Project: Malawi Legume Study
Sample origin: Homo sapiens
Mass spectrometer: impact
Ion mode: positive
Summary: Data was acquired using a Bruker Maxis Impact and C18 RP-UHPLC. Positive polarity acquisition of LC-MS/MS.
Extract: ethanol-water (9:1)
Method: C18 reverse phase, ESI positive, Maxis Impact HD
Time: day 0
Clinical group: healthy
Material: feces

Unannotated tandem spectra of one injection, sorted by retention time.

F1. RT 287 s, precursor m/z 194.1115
93.068: 242; 101.947: 273
109.100: 192; 116.988: 262
135.010: 202; 135.043: 1000
137.099: 182; 141.067: 262
153.117: 262; 158.971: 283
170.956: 242; 174.059: 353
187.112: 293; 190.964: 222

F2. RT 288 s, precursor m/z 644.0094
136.063: 87; 175.081: 102
256.923: 78; 282.124: 81
326.874: 93; 406.038: 81
406.069: 78; 468.371: 96
507.914: 90; 561.367: 84
561.890: 81; 584.918: 126
607.327: 78; 644.018: 1000

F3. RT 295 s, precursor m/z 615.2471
99.084: 146; 131.069: 121
133.083: 109; 299.139: 1000
300.143: 133; 301.145: 127
325.010: 124; 374.023: 133
388.965: 103; 481.046: 109
511.199: 103; 579.449: 112
613.335: 142; 615.249: 730

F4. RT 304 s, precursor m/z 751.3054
223.015: 90; 223.047: 96
255.035: 108; 336.193: 114
345.007: 90; 437.193: 1000
438.194: 243; 479.385: 120
563.892: 87; 631.669: 108
645.097: 120; 667.548: 81
676.888: 84; 698.346: 96

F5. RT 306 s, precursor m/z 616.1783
243.939: 509; 245.935: 609
246.919: 652; 247.934: 1000
265.946: 696; 267.939: 851
269.936: 428; 289.943: 466
393.979: 466; 413.971: 428
455.979: 460; 475.995: 391
477.989: 460; 540.010: 416

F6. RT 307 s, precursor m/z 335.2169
79.055: 89; 115.038: 111
173.982: 119; 202.952: 102
212.997: 93; 224.121: 142
227.043: 142; 251.060: 119
295.084: 124; 308.915: 173
313.128: 142; 316.965: 164
330.096: 124; 335.217: 1000

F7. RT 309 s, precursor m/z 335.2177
97.101: 681; 141.997: 553
154.074: 489; 219.060: 575
252.300: 447; 266.165: 575
288.077: 745; 288.148: 468
293.148: 617; 300.123: 511
317.181: 447; 328.931: 489
331.213: 1000; 333.196: 511

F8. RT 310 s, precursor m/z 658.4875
115.077: 162; 117.091: 1000
175.134: 222; 233.173: 402
250.934: 80; 291.213: 197
346.327: 114; 369.142: 83
372.038: 83; 409.469: 105
426.303: 85; 516.509: 83
591.430: 88; 634.096: 91

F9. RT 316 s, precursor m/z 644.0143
136.080: 81; 162.996: 78
204.039: 78; 207.005: 88
229.019: 81; 333.083: 116
371.991: 97; 492.464: 141
521.833: 81; 595.001: 88
606.993: 81; 609.411: 88
629.111: 81; 644.014: 1000

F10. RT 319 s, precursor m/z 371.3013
85.028: 1000; 106.030: 227
135.114: 227; 142.828: 258
212.913: 250; 229.920: 371
268.272: 530; 269.118: 311
284.069: 242; 301.894: 303
311.228: 273; 339.002: 273
340.183: 265; 355.956: 311

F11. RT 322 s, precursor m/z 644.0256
87.098: 485; 136.920: 1000
145.049: 382; 166.072: 382
233.035: 426; 303.214: 441
330.009: 530; 356.129: 470
359.035: 368; 393.893: 368
481.232: 426; 583.036: 500
609.625: 574; 632.036: 544

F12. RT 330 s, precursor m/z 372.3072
85.032: 121; 183.871: 152
268.257: 272; 313.246: 125
314.943: 375; 318.996: 147
327.389: 152; 330.120: 165
339.882: 174; 358.009: 147
360.018: 272; 370.202: 161
370.299: 674; 372.312: 1000

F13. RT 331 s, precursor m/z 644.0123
213.937: 122; 220.948: 89
228.071: 96; 317.072: 149
412.195: 119; 502.238: 112
508.798: 155; 591.488: 96
597.115: 119; 605.328: 132
611.608: 106; 612.026: 96
614.022: 92; 644.012: 1000

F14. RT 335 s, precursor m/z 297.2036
83.086: 108; 94.073: 62
113.027: 78; 167.005: 67
189.100: 60; 206.005: 74
236.902: 85; 236.977: 94
244.163: 76; 255.228: 85
256.069: 76; 269.126: 60
282.284: 200; 297.206: 1000

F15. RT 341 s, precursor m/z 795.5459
174.880: 18; 184.076: 24
260.943: 17; 320.903: 17
329.195: 19; 377.107: 19
424.038: 17; 604.573: 21
672.795: 17; 748.661: 20
748.868: 23; 754.107: 16
759.059: 20; 795.545: 1000

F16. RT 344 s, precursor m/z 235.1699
83.021: 97; 83.083: 47
100.982: 50; 127.090: 79
163.078: 88; 179.110: 185
188.003: 82; 193.122: 79
235.167: 1000

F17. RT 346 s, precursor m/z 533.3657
201.157: 47; 209.101: 45
224.018: 45; 270.855: 39
360.166: 37; 395.103: 54
417.333: 52; 420.135: 47
446.165: 45; 451.201: 69
458.032: 62; 509.494: 43
530.245: 51; 533.367: 1000

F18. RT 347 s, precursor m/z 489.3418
81.073: 57; 124.998: 66
133.061: 68; 153.019: 57
209.164: 83; 343.085: 63
392.214: 61; 401.930: 53
419.179: 66; 434.988: 59
454.141: 55; 487.172: 63
487.329: 79; 489.339: 1000

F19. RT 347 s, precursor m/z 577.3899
170.943: 69; 179.105: 90
245.113: 72; 246.942: 64
274.919: 64; 304.075: 64
333.201: 69; 343.260: 84
364.359: 81; 460.841: 72
489.206: 69; 492.213: 64
575.318: 110; 577.391: 1000

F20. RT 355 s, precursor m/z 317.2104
136.929: 68; 149.060: 235
190.961: 58; 191.025: 55
203.010: 61; 205.037: 81
214.907: 55; 245.005: 81
251.870: 68; 256.081: 90
257.106: 81; 277.138: 87
300.277: 90; 317.208: 1000

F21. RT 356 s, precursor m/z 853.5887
123.996: 36; 204.125: 65
254.059: 46; 339.319: 39
459.191: 39; 495.117: 36
558.142: 34; 622.393: 47
679.473: 35; 806.187: 39
817.410: 36; 829.285: 39
851.452: 38; 853.586: 1000

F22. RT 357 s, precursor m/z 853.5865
113.000: 27; 293.086: 27
411.125: 32; 486.294: 30
503.008: 33; 504.130: 34
545.373: 28; 550.922: 27
561.041: 28; 652.525: 28
736.343: 30; 758.753: 29
798.253: 33; 853.585: 1000

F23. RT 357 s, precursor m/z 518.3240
86.097: 78; 125.001: 150
184.074: 1000; 233.987: 84
239.244: 115; 264.238: 92
313.275: 372; 338.285: 84
355.215: 84; 459.255: 268
466.534: 109; 515.202: 95
515.879: 144; 518.316: 651

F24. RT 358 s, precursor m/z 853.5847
217.056: 45; 233.135: 36
398.878: 42; 400.226: 49
405.178: 43; 421.233: 49
480.679: 45; 519.803: 43
647.880: 36; 668.331: 36
743.586: 37; 820.083: 37
845.792: 37; 853.586: 1000

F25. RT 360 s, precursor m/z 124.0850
84.960: 83; 124.088: 1000

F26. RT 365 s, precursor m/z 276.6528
76.110: 122; 85.103: 85
104.107: 128; 118.894: 91
125.001: 104; 136.932: 82
149.023: 1000; 172.955: 110
180.957: 134; 184.075: 390
228.975: 128; 231.094: 88
269.320: 101; 275.124: 82

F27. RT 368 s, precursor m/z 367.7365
104.109: 351; 139.033: 212
167.046: 377; 180.954: 238
184.075: 1000; 201.989: 212
255.092: 298; 275.155: 377
277.154: 881; 278.181: 219
286.160: 589; 296.052: 258
309.166: 219; 331.205: 265

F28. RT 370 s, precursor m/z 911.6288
117.062: 59; 184.075: 61
313.284: 61; 355.003: 61
406.941: 64; 458.046: 57
483.240: 62; 496.342: 93
518.309: 100; 519.331: 89
592.309: 70; 645.935: 57
909.176: 57; 911.631: 1000

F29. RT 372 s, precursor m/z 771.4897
317.154: 96; 373.127: 147
437.332: 99; 437.436: 140
449.669: 116; 515.834: 171
518.315: 191; 518.355: 126
519.356: 171; 572.257: 116
674.169: 136; 685.386: 99
708.179: 113; 771.486: 1000

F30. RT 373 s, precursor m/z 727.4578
156.971: 96; 184.081: 178
193.994: 91; 277.161: 96
315.182: 82; 319.170: 76
357.117: 79; 361.201: 85
436.122: 111; 483.248: 85
514.469: 129; 563.606: 82
666.486: 129; 727.463: 1000
